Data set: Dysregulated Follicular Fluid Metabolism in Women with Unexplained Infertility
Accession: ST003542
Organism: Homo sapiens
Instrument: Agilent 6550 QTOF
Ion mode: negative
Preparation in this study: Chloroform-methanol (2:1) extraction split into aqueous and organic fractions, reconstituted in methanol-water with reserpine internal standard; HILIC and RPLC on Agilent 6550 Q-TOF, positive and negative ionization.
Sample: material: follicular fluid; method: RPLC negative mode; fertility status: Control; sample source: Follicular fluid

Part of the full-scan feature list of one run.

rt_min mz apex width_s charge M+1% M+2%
19.76 126.8991 3.8e2 26 - - -
19.78 202.7978 5.5e2 55 - - -
19.78 142.9109 4.6e2 15 - - -
19.78 298.9000 3.4e2 15 - - -
19.79 262.7791 1.1e3 12 - - -
19.79 242.9814 7.2e2 35 - - -
19.79 117.9224 5.8e2 16 - - -
19.81 194.9231 9.7e2 23 - - -
19.81 152.8776 7.8e2 35 - - -
19.81 268.9062 4.8e2 14 - - -
19.81 210.9407 4.5e2 9 - - -
19.81 173.8380 2.9e2 16 - - -
19.83 202.8234 5.3e2 42 - - -
19.83 214.9194 5.1e2 18 - - -
19.83 300.9855 4.1e2 12 - - -
19.83 135.8913 4.1e2 19 - - -
19.84 194.9841 3.9e2 8 - - -
19.86 190.8871 4.7e2 12 - - -
19.86 208.8347 4.0e2 8 - - -
19.86 209.8292 3.3e2 12 - - -
19.88 168.9422 9.9e2 28 - - -
19.88 268.7934 7.9e2 51 - - -
19.88 280.9764 4.6e2 14 - - -
19.88 155.9063 4.5e2 23 - - -
19.89 260.9199 5.5e2 8 - - -
19.89 171.0143 5.1e2 9 - - -
19.89 264.9828 4.2e2 8 - - -
19.89 291.0026 3.0e2 12 - - -
19.89 238.8896 3.0e2 7 - - -
19.93 296.8987 5.7e2 12 - - -
19.93 263.8478 5.6e2 11 - - -
19.93 278.9333 4.7e2 27 - - -
19.93 182.9832 4.6e2 9 - - -
19.93 261.8064 4.3e2 12 - - -
19.93 212.8516 3.7e2 6 - - -
19.94 160.9116 8.7e2 55 - - -
19.94 260.7790 7.5e2 47 - - -
19.94 162.9957 7.0e2 67 - - -
19.94 246.9202 5.5e2 15 - - -
19.94 178.8531 4.0e2 26 - - -
19.94 194.9826 4.0e2 14 - - -
19.94 246.9962 4.0e2 10 - - -
19.96 170.9398 1.3e3 24 - - -
19.96 192.9847 9.9e2 21 - - -
19.96 258.8120 5.9e2 13 - - -
19.98 212.8885 6.0e2 17 - - -
19.98 216.9843 5.0e2 20 - - -
19.99 132.8782 2.0e3 11 - - -
19.99 170.8810 5.6e2 10 - - -
19.99 142.9878 4.4e2 29 - - -
19.99 250.9908 3.5e2 7 - - -
19.99 191.8115 3.4e2 15 - - -
20.01 127.8661 5.8e2 46 - - -
20.01 130.9213 4.8e2 16 - - -
20.01 260.9234 4.8e2 8 - - -
20.01 103.9163 4.5e2 37 - - -
20.01 220.9807 3.8e2 10 - - -
20.03 210.8949 9.9e2 7 - - -
20.03 263.8450 5.2e2 21 - - -
20.03 180.8355 3.3e2 6 - - -
20.04 168.9449 7.7e2 15 - - -
20.04 154.9882 7.6e2 23 - - -
20.04 124.8866 3.3e2 7 - - -
20.06 132.8800 2.2e3 22 - - -
20.06 152.9743 9.3e2 38 - - -
20.06 266.7936 6.6e2 21 - - -
20.06 256.7620 6.5e2 80 - - -
20.06 222.8352 6.2e2 13 - - -
20.06 190.8869 4.4e2 22 - - -
20.06 186.9957 4.1e2 9 - - -
20.06 230.8476 4.1e2 10 - - -
20.06 279.2267 4.0e2 26 - - -
20.08 252.8962 6.6e2 11 - - -
20.08 114.9304 3.5e2 14 - - -
20.08 306.9267 3.3e2 9 - - -
20.09 202.8254 4.7e2 7 - - -
20.09 165.0130 3.3e2 11 - - -
20.09 137.0196 3.0e2 11 - - -
20.13 192.8818 6.4e2 18 - - -
20.13 186.8675 5.1e2 15 - - -
20.13 202.7979 5.0e2 9 - - -
20.14 216.9189 6.7e2 13 - - -
20.14 236.9248 5.4e2 10 - - -
20.14 356.9113 4.8e2 29 - - -
20.14 308.9923 3.0e2 15 - - -
20.16 279.8478 5.4e2 11 - - -
20.16 208.9804 5.3e2 9 - - -
20.16 264.9858 4.5e2 19 - - -
20.16 168.9851 3.9e2 28 - - -
20.16 252.9877 2.6e2 8 - - -
20.18 232.9223 9.4e2 33 - - -
20.19 152.8781 9.8e2 51 - - -
20.19 242.9794 8.0e2 14 - - -
20.19 332.9108 6.2e2 29 - - -
20.19 136.8593 6.0e2 23 - - -
20.19 155.9040 4.4e2 10 - - -
20.19 296.9915 3.5e2 10 - - -
20.21 154.9486 1.3e3 13 - - -
20.21 178.9695 7.3e2 9 - - -
20.21 228.9844 5.6e2 9 - - -
20.21 254.7647 3.7e2 18 - - -
20.21 250.8879 3.2e2 6 - - -
20.23 148.9450 5.6e2 32 - - -
20.23 187.8707 3.8e2 6 - - -
20.23 292.8980 3.3e2 15 - - -
20.24 254.9824 6.4e2 13 - - -
20.24 258.8144 5.7e2 13 - - -
20.24 306.9324 5.4e2 36 - - -
20.24 256.9486 5.0e2 7 - - -
20.24 253.8194 4.9e2 15 - - -
20.24 340.9956 3.5e2 11 - - -
20.24 257.9197 3.2e2 11 - - -
20.26 170.9828 6.3e2 11 - - -
20.26 212.8882 4.7e2 7 - - -
20.26 186.9942 3.9e2 12 - - -
20.28 270.9029 1.8e3 27 - - -
20.28 210.8941 7.7e2 20 - - -
20.28 179.8371 7.5e2 47 - - -
20.28 228.9538 6.6e2 40 - - -
20.28 165.8329 6.2e2 35 - - -
20.28 279.8516 4.0e2 12 - - -
20.28 166.9888 3.8e2 34 - - -
20.28 206.8180 3.5e2 8 - - -
20.29 180.9733 9.4e2 6 - - -
20.29 182.9835 4.7e2 52 - - -
20.29 248.9900 3.8e2 10 - - -
20.29 258.9891 3.6e2 10 - - -
20.33 208.8991 7.9e2 72 - - -
20.33 218.9219 6.3e2 14 - - -
20.35 178.9749 6.5e2 13 - - -
20.35 218.9828 6.2e2 21 - - -
20.35 315.8265 5.1e2 56 - - -
20.35 135.8918 3.5e2 13 - - -
20.36 160.9108 6.5e2 36 - - -
20.36 372.9266 3.9e2 6 - - -
20.36 322.7331 3.9e2 11 - - -
20.38 159.8412 8.8e2 26 - - -
20.38 216.9177 5.0e2 13 - - -
20.40 180.8549 5.1e2 13 - - -
20.40 178.8366 5.1e2 8 - - -
20.40 296.9452 4.9e2 20 - - -
20.40 196.9814 4.5e2 12 - - -
20.40 208.8395 4.5e2 16 - - -
20.40 194.9819 4.2e2 9 - - -
20.40 181.8917 3.9e2 19 - - -
20.40 279.8480 3.9e2 7 - - -
20.40 130.9214 3.8e2 5 - - -
20.40 169.0041 3.6e2 13 - - -
20.41 150.8825 9.7e2 95 - - -
20.41 180.9830 9.3e2 8 - - -
20.41 202.9130 4.7e2 24 - - -
20.41 124.8872 3.9e2 12 - - -
20.43 268.7905 7.6e2 7 - - -
20.43 170.9845 6.0e2 10 - - -
20.43 177.8419 5.7e2 12 - - -
20.43 185.8683 5.6e2 7 - - -
20.43 260.9262 3.7e2 6 - - -
20.43 310.9040 3.6e2 12 - - -
20.45 126.8991 5.1e2 26 - - -
20.45 155.9036 4.9e2 19 - - -
20.45 212.8898 4.4e2 10 - - -
20.46 115.9162 5.7e2 18 - - -
20.46 237.0855 5.4e2 62 - - -
20.46 103.9159 4.1e2 7 - - -
20.46 232.9767 3.7e2 8 - - -
20.46 212.9647 3.6e2 13 - - -
20.46 220.9768 3.4e2 6 - - -
20.48 312.9040 5.5e2 7 - - -
20.48 154.9879 5.4e2 38 - - -
20.48 278.9344 4.7e2 36 - - -
20.48 238.8883 3.8e2 12 - - -
20.50 192.9853 9.2e2 25 - - -
20.50 263.8454 5.8e2 30 - - -
20.50 144.9418 5.0e2 33 - - -
20.53 179.8386 5.9e2 18 - - -
20.53 254.9812 5.0e2 27 - - -
20.53 202.7948 4.4e2 12 - - -
20.53 190.8890 3.2e2 9 - - -
20.53 279.2256 3.0e2 9 - - -
20.55 146.9841 4.3e2 17 - - -
20.56 250.8944 4.2e2 19 - - -
20.56 268.9800 4.0e2 12 - - -
20.56 286.9885 3.7e2 7 - - -
20.58 222.8368 6.5e2 24 - - -
20.58 112.9009 5.9e2 14 - - -
20.58 264.9864 5.2e2 11 - - -
20.58 281.2426 4.9e2 43 - - -
20.58 175.8351 3.8e2 15 - - -
20.58 299.0059 3.3e2 8 - - -
20.60 170.8808 4.3e2 16 - - -
20.60 158.9765 3.9e2 11 - - -
20.61 117.9244 6.8e2 91 - - -
20.61 165.8313 4.7e2 9 - - -
20.61 170.8750 4.2e2 13 - - -
20.63 180.9720 9.7e2 12 - - -
20.63 258.8145 6.3e2 37 - - -
20.63 180.8516 5.0e2 11 - - -
20.63 208.8415 4.3e2 19 - - -
20.63 320.7370 3.5e2 10 - - -
20.63 258.7599 3.2e2 11 - - -
20.65 134.8626 1.2e3 13 - - -
20.65 212.8523 6.0e2 26 - - -
20.65 176.9130 5.9e2 20 - - -
20.65 270.7921 5.7e2 48 - - -
20.65 214.9205 4.9e2 17 - - -
20.65 121.0261 4.6e2 15 - - -
20.65 178.8341 4.5e2 12 - - -
20.65 220.9803 4.3e2 19 - - -
20.65 216.9855 4.1e2 14 - - -
20.66 177.8410 7.4e2 44 - - -
20.66 182.9492 7.0e2 8 - - -
20.66 256.8170 6.2e2 73 - - -
20.66 228.9563 5.7e2 20 - - -
20.66 232.9798 3.4e2 14 - - -
20.66 235.9260 2.8e2 9 - - -
20.68 170.8281 1.0e3 83 - - -
20.68 159.8422 9.1e2 11 - - -
20.68 204.9844 7.4e2 33 - - -
20.68 192.9817 6.4e2 13 - - -
20.68 246.9208 6.2e2 34 - - -
20.68 103.9157 5.8e2 16 - - -
20.68 300.9860 4.9e2 31 - - -
20.68 178.8540 4.4e2 15 - - -
20.70 280.9330 9.1e2 24 - - -
20.70 232.9199 8.9e2 27 - - -
20.70 268.7936 8.2e2 83 - - -
20.70 200.9468 4.1e2 23 - - -
20.70 210.8375 3.7e2 13 - - -
20.70 118.9235 3.7e2 11 - - -
20.73 253.8203 4.6e2 32 - - -
20.73 157.9028 4.5e2 24 - - -
20.73 340.9949 2.5e2 5 - - -
20.75 204.9519 5.7e2 6 - - -
20.75 276.9860 4.4e2 6 - - -
20.75 168.9875 4.1e2 20 - - -
20.75 178.8509 3.9e2 16 - - -
20.75 209.8291 3.9e2 10 - - -
20.77 266.7934 5.3e2 17 - - -
20.77 212.8889 5.3e2 16 - - -
20.77 194.9829 4.1e2 18 - - -
20.77 186.9943 4.0e2 21 - - -
20.77 144.9884 3.3e2 6 - - -
20.78 159.8542 6.6e2 35 - - -
20.78 332.9098 6.1e2 61 - - -
20.78 120.9339 4.1e2 31 - - -
20.78 216.9139 3.5e2 23 - - -
20.78 133.8831 3.3e2 14 - - -
20.80 202.7982 5.5e2 62 - - -
20.80 218.9811 4.8e2 7 - - -
20.80 191.8094 3.4e2 5 - - -
20.82 264.7730 6.7e2 26 - - -
20.82 296.9453 5.4e2 5 - - -
20.82 180.8546 5.3e2 14 - - -
20.82 317.8237 3.8e2 16 - - -
20.82 340.9982 3.4e2 8 - - -
20.83 242.9821 9.3e2 18 - - -
20.83 268.9078 6.7e2 32 - - -
20.83 179.8368 6.5e2 35 - - -
20.83 268.9801 4.4e2 6 - - -
20.85 262.7742 7.5e2 22 - - -
20.87 159.8401 8.7e2 14 - - -
20.87 260.7812 7.1e2 59 - - -
20.87 246.9212 5.6e2 5 - - -
20.87 270.8563 4.8e2 12 - - -
20.87 112.9034 4.7e2 14 - - -
20.87 264.9858 3.8e2 14 - - -
20.88 204.8190 5.4e2 22 - - -
20.88 127.8669 5.2e2 47 - - -
20.88 256.9472 5.0e2 18 - - -
20.88 146.0207 3.2e2 8 - - -
20.90 152.8783 7.8e2 45 - - -
20.90 135.8906 5.7e2 28 - - -
20.90 130.9645 4.8e2 9 - - -
20.90 258.9932 4.8e2 30 - - -
20.90 178.8371 4.5e2 26 - - -
20.90 202.8238 4.5e2 53 - - -
20.90 190.8875 4.4e2 13 - - -
20.90 266.9836 4.3e2 31 - - -
20.90 152.9907 3.8e2 11 - - -
20.93 158.8870 7.9e2 8 - - -
20.93 312.9034 6.2e2 54 - - -
20.93 187.8686 4.4e2 20 - - -
20.93 270.7896 4.3e2 13 - - -
20.93 142.9134 4.3e2 8 - - -
20.93 254.8862 3.1e2 13 - - -
20.95 250.8968 5.0e2 29 - - -
20.95 236.9897 5.0e2 13 - - -
20.95 148.9450 4.6e2 31 - - -
20.95 358.9864 3.4e2 8 - - -
20.97 154.9560 9.0e2 9 - - -
20.97 158.9164 7.8e2 28 - - -
20.97 224.9908 5.4e2 23 - - -
20.97 200.9576 3.0e2 9 - - -
20.97 317.0015 2.8e2 8 - - -
20.98 260.7777 5.8e2 10 - - -
20.98 176.9122 5.1e2 8 - - -
20.98 279.8493 4.8e2 36 - - -
21.00 306.9310 5.6e2 28 - - -
21.00 194.9841 3.9e2 16 - - -
21.02 180.9846 8.3e2 24 - - -
21.02 218.9828 4.7e2 24 - - -
21.02 276.9281 4.3e2 14 - - -
21.02 310.9070 4.0e2 13 - - -
21.02 372.9258 3.1e2 9 - - -
21.03 406.8938 1.0e3 161 - - -
21.03 194.9010 4.7e2 10 - - -
21.03 222.9187 4.4e2 27 - - -
21.03 261.8069 3.8e2 10 - - -
21.03 296.9442 3.6e2 20 - - -
21.03 202.9131 3.5e2 15 - - -
21.03 262.9873 3.3e2 11 - - -
21.03 137.0179 3.3e2 18 - - -
21.05 208.9008 7.7e2 11 - - -
21.05 170.9833 6.6e2 94 - - -
21.05 165.8316 5.8e2 21 - - -
21.05 157.9032 3.8e2 5 - - -
21.07 154.9459 1.1e3 13 - - -
21.07 192.8819 6.5e2 23 - - -
21.07 270.7932 6.1e2 17 - - -
21.07 266.7932 5.9e2 22 - - -
21.07 356.9113 3.8e2 17 - - -
21.07 252.9849 3.5e2 11 - - -
21.07 175.8361 3.2e2 10 - - -
21.08 186.9951 4.1e2 10 - - -
21.12 138.9160 1.1e3 55 - - -
21.12 210.9437 5.3e2 28 - - -
21.12 115.9167 5.0e2 55 - - -
21.12 260.9212 3.8e2 9 - - -
21.14 141.8660 7.7e2 14 - - -
21.14 331.9120 6.6e2 26 - - -
21.14 190.8876 5.3e2 11 - - -
21.14 146.9837 5.2e2 26 - - -
21.14 173.8376 4.7e2 31 - - -
21.14 144.9430 4.3e2 9 - - -
21.14 120.9353 3.7e2 7 - - -
21.15 143.8822 1.1e3 56 - - -
21.15 228.9873 5.9e2 15 - - -
21.15 187.8666 5.0e2 7 - - -
21.15 126.8991 4.7e2 33 - - -
21.15 208.8425 4.5e2 13 - - -
21.15 254.7649 4.1e2 12 - - -
21.17 207.8310 1.3e3 83 - - -
21.17 159.8441 8.6e2 15 - - -
21.17 212.8883 6.0e2 31 - - -
21.17 280.9786 4.3e2 10 - - -
21.17 170.8800 4.2e2 8 - - -
21.17 171.0074 4.0e2 9 - - -
21.19 132.8802 2.8e3 91 - - -
21.19 256.7630 6.6e2 28 - - -
21.19 226.9887 4.5e2 15 - - -
21.19 216.9154 4.1e2 18 - - -
21.19 281.2415 3.6e2 10 - - -
21.20 254.9333 1.2e3 107 - - -
21.20 166.9196 9.5e2 39 - - -
21.20 194.9238 7.0e2 55 - - -
21.20 252.9362 6.5e2 18 - - -
21.20 212.8349 4.7e2 9 - - -
21.20 288.8685 4.4e2 15 - - -
21.20 165.8340 4.4e2 5 - - -
21.22 280.9312 8.6e2 22 - - -
21.22 256.9504 5.4e2 15 - - -
21.22 194.9850 5.2e2 5 - - -
21.22 212.9915 4.9e2 17 - - -
21.22 121.0262 4.7e2 17 - - -
21.22 236.8939 4.6e2 15 - - -
21.22 209.8293 4.6e2 9 - - -
21.22 208.8377 3.4e2 4 - - -
21.24 192.9252 8.7e2 17 - - -
21.24 130.9214 4.7e2 16 - - -
21.24 238.8882 3.6e2 15 - - -
21.25 178.9720 7.1e2 8 - - -
21.27 180.9679 8.5e2 25 - - -
21.27 232.9214 8.4e2 16 - - -
21.27 158.9471 5.7e2 25 - - -
21.27 134.9140 5.6e2 14 - - -
21.27 208.9809 5.0e2 22 - - -
21.27 112.9023 4.2e2 14 - - -
21.29 168.9860 7.1e2 14 - - -
21.29 185.8709 5.9e2 35 - - -
21.29 136.8588 5.3e2 40 - - -
21.29 246.9905 4.2e2 11 - - -
21.29 145.8801 3.4e2 30 - - -
21.29 164.9917 3.1e2 22 - - -
21.33 159.8404 8.2e2 9 - - -
21.33 194.9004 7.2e2 8 - - -
21.33 257.9191 5.6e2 21 - - -
21.33 192.8822 4.5e2 6 - - -
21.33 284.9911 3.7e2 7 - - -
21.33 181.8938 3.3e2 16 - - -
21.35 258.8125 7.1e2 43 - - -
21.35 216.9843 6.1e2 47 - - -
21.35 286.8742 5.0e2 65 - - -
21.35 166.9895 4.7e2 9 - - -
21.35 114.9305 4.5e2 12 - - -
21.35 261.8074 4.4e2 18 - - -
21.35 264.9827 4.4e2 17 - - -
21.35 214.9202 3.6e2 17 - - -
21.35 103.9160 3.3e2 23 - - -
21.36 346.8824 1.2e3 155 - - -
21.36 202.9543 4.5e2 12 - - -
